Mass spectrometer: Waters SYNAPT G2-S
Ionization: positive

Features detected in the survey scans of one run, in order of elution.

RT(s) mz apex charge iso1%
581 777.627 4.1e2 - -
581 820.560 3.3e2 - -
582 513.387 4.1e3 - -
582 493.350 9.9e2 1 45
582 423.323 8.0e2 - -
582 795.605 7.3e2 - -
582 919.698 5.2e2 - -
582 794.724 4.8e2 - -
582 842.673 4.6e2 - -
582 787.613 4.3e2 - -
582 745.594 4.3e2 1 56
582 790.588 4.2e2 - -
582 683.514 3.9e2 - -
582 399.250 3.8e2 - -
582 788.587 3.8e2 - -
582 827.649 3.8e2 - -
582 920.723 3.5e2 - -
582 658.505 3.5e2 - -
582 759.646 3.3e2 - -
582 689.527 3.3e2 - -
583 509.323 1.1e3 - -
583 964.711 1.0e3 - -
583 803.656 6.1e2 - -
583 772.574 5.3e2 - -
583 818.596 5.2e2 - -
583 819.611 4.0e2 - -
583 273.167 3.3e2 - -
585 417.239 1.5e3 - -
585 758.220 8.8e2 1 70
585 689.478 5.0e2 - -
585 776.530 4.9e2 - -
585 449.262 4.2e2 - -
586 688.486 1.6e3 - -
586 439.222 1.4e3 - -
586 877.658 1.3e3 - -
586 519.402 1.0e3 2 36
586 434.267 8.6e2 - -
586 510.891 6.8e2 - -
586 1020.775 5.6e2 1 81
586 761.566 5.2e2 - -
586 461.203 5.1e2 - -
586 640.495 4.5e2 - -
587 832.634 2.0e3 - -
587 263.237 1.6e3 1 27
587 728.549 1.0e3 1 37
587 684.522 8.1e2 - -
587 347.315 5.5e2 - -
587 455.196 5.4e2 - -
587 645.456 5.3e2 - -
587 703.539 4.4e2 - -
587 693.527 4.0e2 - -
587 798.560 3.5e2 - -
587 308.207 3.3e2 - -
588 788.607 2.7e3 1 52
588 760.217 6.2e2 - -
588 816.603 6.1e2 - -
588 418.243 4.0e2 - -
588 452.394 3.9e2 - -
588 920.704 3.7e2 1 79
589 744.581 2.6e3 - -
589 593.343 9.5e2 - -
589 245.227 6.9e2 - -
589 477.177 6.0e2 - -
589 621.362 5.9e2 - -
589 796.729 4.5e2 - -
589 621.446 3.4e2 - -
589 605.388 3.2e2 - -
590 700.556 2.8e3 - -
590 540.447 1.1e3 - -
590 496.420 6.7e2 - -
590 155.011 5.6e2 - -
590 628.499 5.6e2 - -
590 577.369 4.6e2 - -
590 672.525 4.4e2 - -
590 440.225 4.1e2 - -
590 769.594 3.6e2 - -
590 682.631 3.5e2 - -
590 838.634 3.5e2 - -
590 716.548 3.4e2 - -
590 836.605 3.3e2 - -
591 656.531 2.3e3 - -
591 584.473 1.0e3 - -
591 723.620 4.0e2 - -
591 479.334 4.0e2 - -
591 760.579 3.7e2 - -
591 250.179 3.4e2 - -
591 804.654 3.3e2 - -
591 733.547 3.3e2 - -
592 612.503 2.4e3 - -
592 857.707 5.7e2 1 82
592 896.765 4.2e2 1 89
592 422.302 3.4e2 - -
592 485.302 3.3e2 - -
593 507.364 8.2e2 - -
593 698.593 4.7e2 - -
593 551.332 4.1e2 - -
593 745.595 3.5e2 - -
593 900.803 3.4e2 - -
594 684.202 2.1e3 - -
594 480.425 1.6e3 - -
594 685.203 1.5e3 - -
594 551.503 4.9e2 - -
594 775.617 4.4e2 - -
594 782.590 4.3e2 - -
594 895.713 4.1e2 - -
594 541.449 3.5e2 - -
594 732.524 3.2e2 - -
595 686.200 1.2e3 1 43
595 430.389 5.0e2 - -
595 354.285 4.5e2 - -
596 149.023 2.9e3 - -
596 815.648 7.0e2 - -
597 409.270 5.1e3 - -
597 548.425 1.8e3 2 53
597 539.912 6.5e2 - -
597 964.763 6.1e2 1 63
597 700.570 5.0e2 - -
597 495.309 4.1e2 - -
599 818.606 7.6e2 - -
599 820.743 6.2e2 - -
599 538.360 5.6e2 - -
599 607.360 5.4e2 - -
599 1078.815 5.3e2 - -
599 893.696 5.2e2 1 55
599 594.456 3.8e2 - -
599 826.632 3.7e2 - -
599 809.737 3.4e2 - -
599 787.580 3.2e2 - -
600 511.355 1.6e3 - -
600 521.381 1.4e3 1 29
600 719.521 1.4e3 - -
600 817.662 1.1e3 - -
600 733.532 7.7e2 - -
600 803.642 7.0e2 - -
600 453.440 6.0e2 - -
600 839.288 5.6e2 - -
600 921.720 5.2e2 1 72
600 870.702 5.1e2 - -
600 842.668 4.9e2 - -
600 813.691 4.4e2 - -
600 906.687 4.1e2 - -
600 551.339 3.6e2 - -
600 731.520 3.5e2 - -
600 813.594 3.5e2 - -
600 883.711 3.3e2 - -
601 473.398 2.7e3 - -
601 703.548 8.1e2 - -
601 768.588 6.2e2 - -
601 787.621 4.4e2 - -
601 490.424 4.1e2 - -
601 689.531 4.0e2 - -
601 658.516 3.7e2 - -
601 841.721 3.5e2 1 72
601 799.668 3.5e2 - -
601 825.693 3.2e2 - -
602 703.557 5.0e2 - -
602 717.553 3.9e2 - -
602 658.484 3.6e2 - -
602 194.117 3.5e2 - -
603 621.371 1.1e3 - -
603 732.502 6.4e2 - -
603 361.362 4.9e2 - -
603 816.594 4.0e2 - -
603 627.435 3.3e2 - -
604 124.087 8.3e2 - -
604 311.294 8.3e2 - -
604 514.535 7.2e2 - -
604 703.488 5.3e2 1 46
604 605.403 4.9e2 - -
604 663.453 4.2e2 - -
604 746.547 4.0e2 - -
604 594.372 3.9e2 - -
604 700.578 3.6e2 - -
604 718.564 3.4e2 - -
605 782.727 6.1e2 - -
605 746.540 4.8e2 - -
605 801.640 3.9e2 - -
606 506.317 5.8e2 - -
606 717.499 4.1e2 - -
606 801.635 4.0e2 - -
606 797.623 3.5e2 - -
607 792.589 2.3e3 1 55
607 745.536 5.7e2 - -
607 427.283 5.4e2 - -
607 830.673 5.2e2 - -
607 855.679 4.5e2 1 61
607 712.608 3.3e2 - -
607 443.256 3.2e2 - -
608 787.676 4.4e2 1 74
608 744.549 4.2e2 - -
608 874.775 4.1e2 - -
608 729.562 4.1e2 - -
608 337.105 4.0e2 - -
608 684.577 3.5e2 - -
609 445.264 8.2e2 - -
609 522.386 6.2e2 - -
609 827.707 5.8e2 - -
609 844.683 5.4e2 - -
609 593.414 5.2e2 - -
609 727.544 3.9e2 - -
609 539.370 3.9e2 - -
609 614.483 3.4e2 - -
610 621.363 5.6e2 - -
610 733.515 5.5e2 - -
610 799.679 5.1e2 - -
610 493.344 4.9e2 - -
610 806.719 3.9e2 - -
610 775.625 3.5e2 - -
610 133.087 3.4e2 - -
610 217.105 3.3e2 - -
611 791.563 6.9e2 - -
611 745.544 5.7e2 - -
611 719.529 5.0e2 - -
611 733.572 4.1e2 - -
611 853.550 3.8e2 - -
611 918.703 3.4e2 - -
612 577.446 2.6e3 2 45
612 568.933 6.3e2 2 66
612 770.553 5.6e2 - -
612 689.476 5.4e2 - -
612 790.638 3.4e2 - -
613 747.533 1.9e3 - -
613 776.539 4.7e2 - -
613 798.564 4.4e2 - -
613 734.538 4.3e2 - -
613 845.693 4.0e2 - -
613 783.602 3.9e2 - -
613 733.541 3.8e2 - -
613 467.458 3.6e2 - -
613 776.613 3.3e2 - -
615 703.506 4.0e3 2 73
615 725.520 1.9e3 - -
615 701.435 8.7e2 - -
615 794.723 7.8e2 - -
615 818.667 7.7e2 1 38
615 836.769 6.4e2 - -
615 747.550 6.3e2 1 53
615 919.721 4.4e2 - -
615 849.772 4.1e2 - -
615 635.391 3.9e2 - -
615 557.406 3.8e2 - -
615 814.593 3.6e2 - -
615 351.099 3.5e2 - -
615 867.687 3.5e2 - -
615 683.514 3.4e2 - -
615 856.689 3.2e2 - -
616 681.493 5.0e3 2 69
617 832.688 5.6e2 - -
617 857.688 4.3e2 - -
617 846.755 3.7e2 - -
617 745.590 3.4e2 - -
618 659.481 6.3e3 2 65
618 533.312 6.8e2 - -
618 489.290 5.2e2 - -
618 917.704 4.6e2 - -
618 709.414 4.1e2 - -
618 834.753 3.9e2 - -
618 273.167 3.4e2 - -
619 637.467 6.7e3 2 79
619 817.668 8.9e2 - -
619 459.277 8.2e2 1 35
619 436.320 7.0e2 - -
619 421.350 5.7e2 - -
619 714.586 4.6e2 1 56
619 831.571 3.7e2 - -
619 561.361 3.7e2 - -
619 893.701 3.5e2 - -
619 871.738 3.2e2 - -
620 615.453 6.9e3 2 76
620 810.751 8.0e2 - -
620 466.534 7.5e2 - -
620 778.538 6.1e2 - -
620 523.340 5.8e2 - -
620 507.364 5.6e2 - -
620 301.075 4.4e2 - -
621 875.579 4.7e2 - -
621 587.550 4.5e2 - -
621 665.385 3.9e2 - -
621 512.416 3.5e2 - -
621 768.590 3.3e2 - -
622 571.428 6.5e3 2 63
622 565.565 6.4e2 - -
622 603.522 5.5e2 - -
622 583.406 5.1e2 - -
622 828.709 4.7e2 - -
622 897.767 3.6e2 - -
622 588.550 3.3e2 - -
622 815.598 3.2e2 - -
623 549.414 5.9e3 2 57
623 859.604 1.4e3 - -
623 649.408 4.6e2 - -
623 215.126 4.5e2 - -
623 1046.757 3.6e2 - -
623 350.254 3.5e2 - -
623 868.683 3.3e2 - -
624 518.888 1.4e3 - -
624 836.775 5.2e2 - -
624 776.624 4.3e2 - -
624 702.534 3.7e2 - -
624 788.582 3.6e2 - -
624 445.269 3.5e2 - -
625 527.402 3.5e3 2 60
625 606.468 2.4e3 2 68
625 878.568 8.7e2 - -
625 419.316 6.8e2 - -
625 522.597 5.8e2 - -
625 883.717 4.3e2 1 52
625 896.769 4.3e2 - -
625 809.738 3.6e2 - -
625 733.516 3.6e2 - -
625 598.455 3.6e2 - -
626 505.388 1.8e3 2 91
626 497.378 1.1e3 - -
626 782.720 6.2e2 - -
626 133.086 6.0e2 - -
626 553.640 5.5e2 - -
626 275.164 5.3e2 - -
626 689.479 4.0e2 - -
626 895.701 3.8e2 - -
626 594.455 3.6e2 - -
627 610.183 4.5e3 1 53
627 948.718 2.1e3 - -
627 393.240 1.3e3 1 30
627 1002.729 1.1e3 1 57
627 815.644 6.5e2 - -
627 818.607 5.4e2 - -
627 818.662 4.3e2 - -
627 379.194 3.8e2 - -
628 904.691 2.4e3 1 40
628 844.686 6.0e2 1 61
628 650.477 4.3e2 - -
628 824.765 3.8e2 - -
628 843.706 3.3e2 - -
629 958.702 2.7e3 1 60
629 612.555 1.4e3 1 26
629 921.728 5.7e2 1 46
629 706.510 5.7e2 - -
629 415.222 5.3e2 - -
629 355.070 4.6e2 - -
629 693.525 3.4e2 - -
631 914.677 4.7e3 1 50
631 816.642 2.9e3 1 25
631 796.736 1.1e3 - -
631 831.676 1.0e3 - -
631 789.632 8.6e2 - -
631 861.667 8.2e2 - -
631 720.525 6.4e2 - -
631 899.781 5.9e2 - -
631 747.556 5.5e2 - -
631 638.572 4.9e2 - -
631 837.773 4.6e2 - -
631 601.437 4.2e2 - -
631 809.745 3.9e2 - -
631 833.683 3.8e2 - -
631 692.491 3.7e2 - -
631 587.543 3.6e2 - -
631 820.563 3.6e2 - -
631 979.629 3.4e2 - -
631 901.803 3.3e2 - -
632 447.404 1.0e3 - -
632 935.610 5.6e2 - -
632 689.531 4.9e2 - -
632 801.642 3.9e2 - -
632 746.552 3.5e2 - -
632 799.677 3.5e2 - -
633 772.612 1.7e3 1 41
633 891.575 8.1e2 1 61
633 705.506 7.6e2 - -
633 794.593 5.0e2 - -
633 871.699 4.5e2 - -
633 810.598 4.4e2 - -
633 618.566 3.7e2 - -
633 734.544 3.3e2 - -
634 728.590 2.0e3 - -
634 860.609 1.5e3 1 83
634 891.585 1.3e3 1 38
634 884.538 9.7e2 1 55
634 385.273 9.5e2 - -
634 867.516 7.2e2 1 86
634 905.477 6.5e2 - -
634 808.743 6.1e2 - -
634 776.556 5.9e2 - -
634 890.501 5.8e2 - -
634 419.255 5.0e2 - -
634 557.410 4.7e2 - -
634 819.609 4.3e2 1 59
634 842.597 4.3e2 - -
634 434.360 4.0e2 - -
634 865.684 3.2e2 - -
635 849.504 1.0e3 1 59
635 884.553 6.0e2 1 89
635 733.527 4.9e2 - -
635 873.666 4.5e2 - -
635 594.369 4.2e2 - -
635 731.530 3.7e2 - -
635 309.282 3.7e2 - -
635 814.595 3.5e2 - -
635 836.773 3.5e2 - -
636 684.570 1.1e3 - -
636 822.752 8.9e2 - -
